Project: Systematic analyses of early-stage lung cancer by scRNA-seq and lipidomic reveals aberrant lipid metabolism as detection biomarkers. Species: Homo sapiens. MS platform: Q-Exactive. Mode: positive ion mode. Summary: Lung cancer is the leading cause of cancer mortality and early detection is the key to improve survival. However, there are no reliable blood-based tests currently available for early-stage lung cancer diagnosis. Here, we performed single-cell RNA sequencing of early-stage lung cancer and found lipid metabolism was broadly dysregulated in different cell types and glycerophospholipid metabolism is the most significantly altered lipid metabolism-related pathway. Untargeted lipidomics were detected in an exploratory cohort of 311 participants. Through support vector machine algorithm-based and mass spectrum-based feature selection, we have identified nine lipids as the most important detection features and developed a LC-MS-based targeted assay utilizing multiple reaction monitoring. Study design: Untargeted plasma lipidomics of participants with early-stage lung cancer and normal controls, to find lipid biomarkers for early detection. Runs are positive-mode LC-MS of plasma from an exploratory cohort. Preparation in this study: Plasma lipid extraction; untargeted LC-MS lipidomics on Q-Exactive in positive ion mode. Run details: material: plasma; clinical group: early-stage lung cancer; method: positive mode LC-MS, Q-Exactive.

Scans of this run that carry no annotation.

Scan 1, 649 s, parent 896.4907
86.0972 Th, 193
125.0003 Th, 122
184.0738 Th, 999
185.0774 Th, 56
896.4948 Th, 100

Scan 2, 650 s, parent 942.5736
86.0973 Th, 222
125.0003 Th, 129
146.9821 Th, 23
184.0739 Th, 999
185.0777 Th, 37
874.5765 Th, 35
906.6055 Th, 55
942.5625 Th, 40

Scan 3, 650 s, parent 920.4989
71.0739 Th, 21
86.0972 Th, 220
125.0003 Th, 126
146.9823 Th, 45
184.0739 Th, 999
185.0777 Th, 49
920.4944 Th, 93

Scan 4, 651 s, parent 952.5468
86.0972 Th, 186
91.9284 Th, 27
125.0001 Th, 91
184.0738 Th, 999
185.0772 Th, 42
894.4971 Th, 196
895.4961 Th, 71

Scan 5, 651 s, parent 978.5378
71.0737 Th, 30
86.0972 Th, 209
91.9321 Th, 62
125.0003 Th, 132
184.0739 Th, 999
185.0780 Th, 52
198.0896 Th, 31
920.5026 Th, 55
942.5593 Th, 37
978.5442 Th, 93

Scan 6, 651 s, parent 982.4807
71.0737 Th, 29
86.0972 Th, 260
91.9338 Th, 33
125.0004 Th, 107
146.9819 Th, 29
184.0739 Th, 999
185.0773 Th, 46
198.0896 Th, 26
627.4929 Th, 38
846.5382 Th, 50
946.4954 Th, 29
982.4899 Th, 140

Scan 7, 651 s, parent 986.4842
71.0737 Th, 36
86.0973 Th, 279
91.9310 Th, 36
125.0003 Th, 113
146.9821 Th, 47
184.0739 Th, 999
185.0774 Th, 49
918.4676 Th, 56
986.4937 Th, 158

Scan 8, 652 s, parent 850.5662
60.0817 Th, 32
86.0972 Th, 216
125.0003 Th, 111
146.9822 Th, 52
184.0739 Th, 999
185.0773 Th, 63
778.5390 Th, 22
850.5711 Th, 72

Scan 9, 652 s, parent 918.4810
71.0739 Th, 32
86.0973 Th, 296
91.9307 Th, 32
104.1076 Th, 23
125.0004 Th, 115
146.9822 Th, 153
184.0739 Th, 999
185.0776 Th, 41
611.4658 Th, 26
625.4828 Th, 103
626.4868 Th, 56
859.4059 Th, 40
918.4741 Th, 214

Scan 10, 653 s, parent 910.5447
86.0972 Th, 217
125.0003 Th, 108
184.0739 Th, 999
185.0777 Th, 56
852.5657 Th, 22
910.5381 Th, 124

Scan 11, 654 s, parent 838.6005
60.0818 Th, 48
86.0973 Th, 232
91.9332 Th, 25
125.0004 Th, 104
139.0160 Th, 47
184.0740 Th, 999
185.0780 Th, 34
198.0897 Th, 153
780.5542 Th, 80
781.5571 Th, 33

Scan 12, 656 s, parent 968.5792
86.0972 Th, 216
91.9320 Th, 70
125.0003 Th, 128
184.0740 Th, 999
185.0784 Th, 53

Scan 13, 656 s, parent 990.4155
71.0738 Th, 29
86.0973 Th, 243
125.0003 Th, 141
184.0739 Th, 999
185.0779 Th, 68

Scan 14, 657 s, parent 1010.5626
86.0972 Th, 214
98.9848 Th, 21
125.0004 Th, 131
184.0740 Th, 999
185.0773 Th, 55
198.0900 Th, 23
974.5767 Th, 26
1010.5740 Th, 109

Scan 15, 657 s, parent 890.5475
86.0973 Th, 183
91.9296 Th, 21
125.0003 Th, 107
184.0739 Th, 999
185.0777 Th, 71
890.5415 Th, 64

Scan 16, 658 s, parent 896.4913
86.0972 Th, 213
125.0003 Th, 122
184.0739 Th, 999
185.0776 Th, 54
896.4948 Th, 101

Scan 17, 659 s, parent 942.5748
86.0972 Th, 203
125.0003 Th, 114
184.0739 Th, 999
185.0775 Th, 28
906.6064 Th, 23
942.5822 Th, 87

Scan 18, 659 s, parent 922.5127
71.0737 Th, 20
86.0972 Th, 210
91.9294 Th, 32
125.0003 Th, 124
146.9820 Th, 29
184.0739 Th, 999
185.0773 Th, 56
922.5103 Th, 90

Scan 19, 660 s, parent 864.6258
60.0817 Th, 40
86.0972 Th, 184
91.9332 Th, 28
125.0003 Th, 102
184.0739 Th, 999
185.0778 Th, 41
806.5710 Th, 105
807.5749 Th, 45

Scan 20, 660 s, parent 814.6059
59.0613 Th, 34
60.0817 Th, 29
86.0972 Th, 197
88.1130 Th, 41
125.0005 Th, 79
146.9820 Th, 55
184.0739 Th, 999
185.0770 Th, 51
631.4702 Th, 22
755.4627 Th, 23
756.5590 Th, 108
757.5576 Th, 45

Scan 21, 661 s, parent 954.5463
86.0973 Th, 202
125.0004 Th, 131
184.0739 Th, 999
185.0776 Th, 66
895.5012 Th, 42
896.4941 Th, 200
897.4952 Th, 65

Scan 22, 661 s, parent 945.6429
86.0973 Th, 181
125.0004 Th, 121
184.0739 Th, 999
185.0773 Th, 77
945.6346 Th, 32

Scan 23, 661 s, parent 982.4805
71.0737 Th, 24
86.0973 Th, 254
91.9303 Th, 43
125.0003 Th, 148
184.0740 Th, 999
185.0775 Th, 60
198.0899 Th, 31
982.4879 Th, 185

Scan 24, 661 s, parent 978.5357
86.0973 Th, 261
91.9299 Th, 77
125.0006 Th, 103
184.0739 Th, 999
185.0773 Th, 46
198.0898 Th, 50
920.5093 Th, 41
942.5581 Th, 28
978.5431 Th, 127

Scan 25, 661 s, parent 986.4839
86.0973 Th, 237
87.1005 Th, 20
125.0004 Th, 114
146.9822 Th, 52
184.0740 Th, 999
185.0771 Th, 46
625.4799 Th, 45
918.4729 Th, 90
986.4905 Th, 136

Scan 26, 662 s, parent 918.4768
71.0740 Th, 60
86.0973 Th, 471
95.0858 Th, 42
125.0004 Th, 122
146.9822 Th, 320
184.0740 Th, 999
185.0767 Th, 34
611.4615 Th, 41
625.4822 Th, 246
626.4856 Th, 110
735.4078 Th, 34
859.3990 Th, 122
860.3915 Th, 36
918.4694 Th, 384

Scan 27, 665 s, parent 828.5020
60.0817 Th, 37
86.0972 Th, 203
125.0002 Th, 104
146.9822 Th, 36
184.0738 Th, 999
185.0776 Th, 42
756.5554 Th, 68
757.5565 Th, 20
792.5298 Th, 27

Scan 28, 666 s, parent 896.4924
86.0972 Th, 185
125.0003 Th, 123
184.0738 Th, 999
185.0775 Th, 55
896.4931 Th, 121

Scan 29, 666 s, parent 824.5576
60.0818 Th, 30
86.0972 Th, 188
125.0004 Th, 100
184.0739 Th, 999
185.0773 Th, 33
824.5588 Th, 117

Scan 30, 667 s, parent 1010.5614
86.0973 Th, 195
125.0003 Th, 114
184.0739 Th, 999
185.0771 Th, 48
198.0892 Th, 23
974.5919 Th, 29
1010.5738 Th, 103

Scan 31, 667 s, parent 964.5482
71.0737 Th, 55
86.0972 Th, 399
91.9333 Th, 66
125.0003 Th, 143
146.9826 Th, 138
184.0740 Th, 999
185.0779 Th, 60
709.5408 Th, 229
710.6058 Th, 98
828.5531 Th, 27
896.5382 Th, 22
905.4841 Th, 72
906.5419 Th, 67
964.5538 Th, 229

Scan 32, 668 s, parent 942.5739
86.0972 Th, 199
125.0003 Th, 116
184.0739 Th, 999
185.0774 Th, 24
942.5793 Th, 110

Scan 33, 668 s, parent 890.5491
86.0972 Th, 200
91.9304 Th, 30
125.0002 Th, 104
184.0739 Th, 999
185.0775 Th, 77
198.0893 Th, 21
890.5502 Th, 81

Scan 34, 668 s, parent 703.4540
60.0816 Th, 36
86.0972 Th, 158
119.0862 Th, 39
125.0004 Th, 102
184.0740 Th, 999
185.0775 Th, 152
186.0791 Th, 33
703.4565 Th, 616

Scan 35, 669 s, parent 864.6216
60.0817 Th, 29
86.0973 Th, 176
125.0004 Th, 87
184.0739 Th, 999
185.0775 Th, 30
806.5715 Th, 152
807.5752 Th, 49

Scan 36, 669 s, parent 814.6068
60.0817 Th, 34
86.0972 Th, 169
125.0003 Th, 89
184.0739 Th, 999
185.0774 Th, 39
756.5554 Th, 144
757.5588 Th, 53

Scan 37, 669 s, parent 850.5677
60.0817 Th, 30
86.0972 Th, 208
125.0004 Th, 109
146.9820 Th, 33
184.0739 Th, 999
185.0775 Th, 53
778.5345 Th, 20
850.5735 Th, 91

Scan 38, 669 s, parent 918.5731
71.0739 Th, 27
86.0972 Th, 267
125.0003 Th, 112
146.9822 Th, 89
184.0739 Th, 999
185.0779 Th, 31
198.0893 Th, 31
625.4811 Th, 68
626.4857 Th, 30
859.4042 Th, 22
918.5771 Th, 67

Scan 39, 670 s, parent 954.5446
86.0973 Th, 209
125.0003 Th, 113
184.0739 Th, 999
185.0774 Th, 56
895.4991 Th, 38
896.4947 Th, 192
897.4988 Th, 69

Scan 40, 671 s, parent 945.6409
86.0972 Th, 191
125.0003 Th, 108
184.0739 Th, 999
185.0776 Th, 64

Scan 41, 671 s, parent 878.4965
86.0972 Th, 215
91.9331 Th, 32
104.1076 Th, 23
125.0002 Th, 115
184.0739 Th, 999
185.0779 Th, 82
186.0788 Th, 25
601.5214 Th, 20

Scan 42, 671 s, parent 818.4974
60.0816 Th, 39
71.0737 Th, 35
86.0972 Th, 262
91.9278 Th, 31
91.9340 Th, 53
125.0003 Th, 136
162.9565 Th, 38
184.0738 Th, 999
185.0774 Th, 81
759.4304 Th, 55

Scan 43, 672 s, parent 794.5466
60.0817 Th, 35
86.0972 Th, 234
125.0003 Th, 111
184.0738 Th, 999
185.0776 Th, 57
198.0898 Th, 45
794.5475 Th, 165

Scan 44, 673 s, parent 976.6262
86.0972 Th, 205
91.9303 Th, 60
125.0004 Th, 114
184.0739 Th, 999
185.0771 Th, 48
198.0890 Th, 40
918.5787 Th, 184
919.5777 Th, 75

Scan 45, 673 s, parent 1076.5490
86.0972 Th, 229
125.0003 Th, 113
184.0740 Th, 999
185.0771 Th, 51
1076.5557 Th, 211

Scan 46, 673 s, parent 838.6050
60.0817 Th, 29
86.0972 Th, 155
125.0003 Th, 86
184.0739 Th, 999
185.0774 Th, 37
780.5547 Th, 134
781.5576 Th, 46

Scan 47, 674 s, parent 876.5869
86.0972 Th, 209
125.0004 Th, 110
184.0739 Th, 999
185.0775 Th, 62

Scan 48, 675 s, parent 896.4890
86.0972 Th, 199
125.0003 Th, 111
184.0739 Th, 999
185.0775 Th, 55
896.4943 Th, 101

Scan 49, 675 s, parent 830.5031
60.0817 Th, 38
86.0972 Th, 227
125.0003 Th, 102
146.9821 Th, 38
184.0739 Th, 999
185.0777 Th, 63
756.5571 Th, 48
757.5582 Th, 33

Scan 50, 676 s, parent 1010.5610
86.0972 Th, 229
91.9288 Th, 36
98.9848 Th, 25
125.0003 Th, 144
184.0739 Th, 999
185.0772 Th, 41
198.0898 Th, 24
974.5778 Th, 27
1010.5716 Th, 81

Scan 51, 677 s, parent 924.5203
86.0972 Th, 200
125.0003 Th, 110
184.0739 Th, 999
185.0776 Th, 61
924.5298 Th, 92

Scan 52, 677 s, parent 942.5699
71.0739 Th, 20
86.0973 Th, 251
125.0003 Th, 111
146.9827 Th, 32
184.0739 Th, 999
185.0776 Th, 32
685.5397 Th, 28
906.6069 Th, 22
942.5769 Th, 140

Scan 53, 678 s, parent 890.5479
71.0737 Th, 28
86.0972 Th, 216
91.9313 Th, 33
125.0004 Th, 108
184.0739 Th, 999
185.0772 Th, 61
198.0900 Th, 22
613.5185 Th, 32
832.6010 Th, 45
890.5455 Th, 60

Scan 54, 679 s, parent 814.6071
60.0817 Th, 34
86.0972 Th, 163
125.0003 Th, 86
184.0738 Th, 999
185.0776 Th, 33
756.5554 Th, 140
757.5605 Th, 46

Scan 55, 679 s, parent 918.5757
71.0738 Th, 21
86.0972 Th, 227
125.0003 Th, 114
146.9821 Th, 27
184.0738 Th, 999
185.0773 Th, 34
198.0897 Th, 26

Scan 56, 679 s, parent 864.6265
60.0818 Th, 26
86.0972 Th, 170
125.0003 Th, 83
184.0739 Th, 999
185.0776 Th, 29
806.5710 Th, 127
807.5754 Th, 44

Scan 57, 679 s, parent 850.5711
60.0817 Th, 39
86.0972 Th, 198
125.0003 Th, 102
146.9821 Th, 27
184.0739 Th, 999
185.0776 Th, 49
850.5738 Th, 68

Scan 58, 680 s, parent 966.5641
71.0738 Th, 23
86.0973 Th, 312
125.0003 Th, 124
146.9820 Th, 98
184.0740 Th, 999
185.0776 Th, 53
709.5364 Th, 87
711.5451 Th, 101
712.5508 Th, 27
907.4894 Th, 64
908.4993 Th, 22
930.5779 Th, 22
966.5649 Th, 217

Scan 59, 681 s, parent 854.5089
60.0817 Th, 42
86.0972 Th, 204
91.9328 Th, 29
125.0003 Th, 107
146.9819 Th, 25
184.0739 Th, 999
185.0773 Th, 83
854.5182 Th, 35

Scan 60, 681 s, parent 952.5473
86.0973 Th, 176
125.0002 Th, 112
146.9819 Th, 33
184.0739 Th, 999
185.0772 Th, 44
894.4944 Th, 209
895.5026 Th, 96

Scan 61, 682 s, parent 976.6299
86.0972 Th, 221
91.9312 Th, 58
104.1077 Th, 25
125.0003 Th, 129
146.9824 Th, 24
184.0740 Th, 999
185.0778 Th, 43
198.0894 Th, 38
918.5784 Th, 170
919.5867 Th, 65

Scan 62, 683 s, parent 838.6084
60.0817 Th, 30
86.0972 Th, 187
125.0003 Th, 106
184.0739 Th, 999
185.0776 Th, 26
780.5556 Th, 178
781.5590 Th, 53

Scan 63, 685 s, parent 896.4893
86.0973 Th, 188
125.0004 Th, 112
184.0739 Th, 999
185.0774 Th, 56
896.4943 Th, 105

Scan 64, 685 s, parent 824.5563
60.0817 Th, 31
86.0972 Th, 175
125.0004 Th, 103
184.0739 Th, 999
185.0778 Th, 28
824.5618 Th, 110

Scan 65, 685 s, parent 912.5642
86.0972 Th, 203
91.9297 Th, 51
125.0003 Th, 107
184.0739 Th, 999
185.0772 Th, 62
854.4960 Th, 50
855.5103 Th, 25
912.5541 Th, 61

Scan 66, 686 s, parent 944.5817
86.0973 Th, 207
125.0003 Th, 126
184.0739 Th, 999
185.0775 Th, 49
944.5859 Th, 134

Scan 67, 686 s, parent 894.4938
86.0972 Th, 211
125.0003 Th, 110
184.0739 Th, 999
185.0774 Th, 29
894.4970 Th, 135

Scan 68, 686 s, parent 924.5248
86.0973 Th, 209
125.0003 Th, 115
184.0740 Th, 999
185.0775 Th, 72
924.5280 Th, 110

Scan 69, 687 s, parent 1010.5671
71.0737 Th, 28
86.0973 Th, 221
125.0005 Th, 131
184.0740 Th, 999
185.0774 Th, 40
198.0897 Th, 38
942.5439 Th, 37
974.5748 Th, 37
1010.5751 Th, 123

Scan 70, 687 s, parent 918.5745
86.0972 Th, 190
125.0003 Th, 112
184.0739 Th, 999
185.0775 Th, 37
918.5825 Th, 126

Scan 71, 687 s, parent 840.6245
60.0818 Th, 31
86.0973 Th, 156
125.0004 Th, 85
184.0739 Th, 999
185.0776 Th, 46
782.5707 Th, 110
783.5754 Th, 36

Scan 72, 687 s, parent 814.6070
60.0818 Th, 29
86.0972 Th, 174
125.0004 Th, 93
184.0739 Th, 999
185.0777 Th, 33
756.5559 Th, 138
757.5598 Th, 53

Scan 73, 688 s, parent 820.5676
60.0816 Th, 40
86.0972 Th, 301
91.9314 Th, 64
125.0003 Th, 113
162.9560 Th, 29
184.0739 Th, 999
185.0769 Th, 43
198.0895 Th, 80
784.5828 Th, 43
820.5617 Th, 159

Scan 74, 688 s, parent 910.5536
86.0972 Th, 203
125.0004 Th, 103
184.0739 Th, 999
185.0775 Th, 46
852.5132 Th, 61

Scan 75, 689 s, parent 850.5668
60.0817 Th, 36
86.0972 Th, 196
125.0003 Th, 115
184.0739 Th, 999
185.0773 Th, 55
850.5703 Th, 93

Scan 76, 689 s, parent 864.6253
60.0818 Th, 29
86.0972 Th, 178
125.0003 Th, 103
184.0739 Th, 999
185.0770 Th, 38
806.5724 Th, 115
807.5711 Th, 42

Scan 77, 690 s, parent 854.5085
60.0817 Th, 33
86.0973 Th, 195
125.0004 Th, 102
184.0739 Th, 999
185.0777 Th, 76
854.5012 Th, 36

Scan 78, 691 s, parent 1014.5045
71.0736 Th, 26
86.0973 Th, 235
98.9847 Th, 21
125.0004 Th, 123
146.9820 Th, 25
184.0740 Th, 999
185.0775 Th, 79
978.5267 Th, 23
1014.5170 Th, 130

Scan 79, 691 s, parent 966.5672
86.0973 Th, 369
91.9285 Th, 41
91.9345 Th, 25
125.0005 Th, 130
146.9820 Th, 126
184.0740 Th, 999
185.0775 Th, 63
709.5411 Th, 125
710.5432 Th, 59
711.5532 Th, 186
907.4873 Th, 73
908.4807 Th, 35
930.5913 Th, 23
966.5705 Th, 319

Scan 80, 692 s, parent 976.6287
71.0739 Th, 25
86.0973 Th, 194
125.0004 Th, 98
184.0740 Th, 999
185.0774 Th, 34
918.5787 Th, 204
919.5829 Th, 86

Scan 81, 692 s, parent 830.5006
60.0815 Th, 31
86.0973 Th, 218
125.0004 Th, 104
146.9823 Th, 49
184.0740 Th, 999
185.0776 Th, 74
186.0793 Th, 21
756.5525 Th, 47
757.5539 Th, 31

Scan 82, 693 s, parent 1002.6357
86.0972 Th, 228
91.9328 Th, 65
125.0003 Th, 117
146.9818 Th, 30
184.0740 Th, 999
185.0774 Th, 50
943.5591 Th, 36
944.5890 Th, 203
945.5942 Th, 93

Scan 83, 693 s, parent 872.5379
67.0551 Th, 37
71.0738 Th, 29
81.0708 Th, 38
86.0973 Th, 301
95.0860 Th, 28
125.0005 Th, 103
146.9821 Th, 263
184.0739 Th, 999
185.0780 Th, 36
621.4853 Th, 74
653.5118 Th, 36
804.5532 Th, 226
805.5540 Th, 71
872.5428 Th, 125

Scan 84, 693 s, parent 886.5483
86.0973 Th, 230
125.0004 Th, 112
146.9820 Th, 24
184.0740 Th, 999
185.0779 Th, 38
198.0890 Th, 32
850.5798 Th, 22
886.5512 Th, 138

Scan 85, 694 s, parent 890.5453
86.0972 Th, 225
125.0004 Th, 115
184.0739 Th, 999
185.0778 Th, 68
832.5794 Th, 27
890.5361 Th, 78

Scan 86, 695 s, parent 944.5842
71.0739 Th, 22
86.0972 Th, 228
125.0004 Th, 123
146.9825 Th, 23
184.0739 Th, 999
185.0779 Th, 43
944.5876 Th, 126

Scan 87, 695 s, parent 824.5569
60.0818 Th, 34
86.0972 Th, 172
91.9304 Th, 31
125.0003 Th, 100
184.0739 Th, 999
185.0779 Th, 34
824.5622 Th, 102

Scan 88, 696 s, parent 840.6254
60.0817 Th, 33
86.0972 Th, 160
125.0003 Th, 86
184.0738 Th, 999
185.0778 Th, 36
782.5706 Th, 120
783.5730 Th, 43

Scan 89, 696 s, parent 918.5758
86.0973 Th, 190
125.0003 Th, 115
184.0739 Th, 999
185.0776 Th, 31
918.5803 Th, 148

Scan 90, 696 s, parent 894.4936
86.0972 Th, 191
91.9328 Th, 26
125.0004 Th, 116
146.9823 Th, 24
184.0739 Th, 999
185.0773 Th, 46
894.4984 Th, 116

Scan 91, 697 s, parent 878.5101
86.0973 Th, 200
125.0004 Th, 105
184.0739 Th, 999
185.0775 Th, 65
878.5081 Th, 50
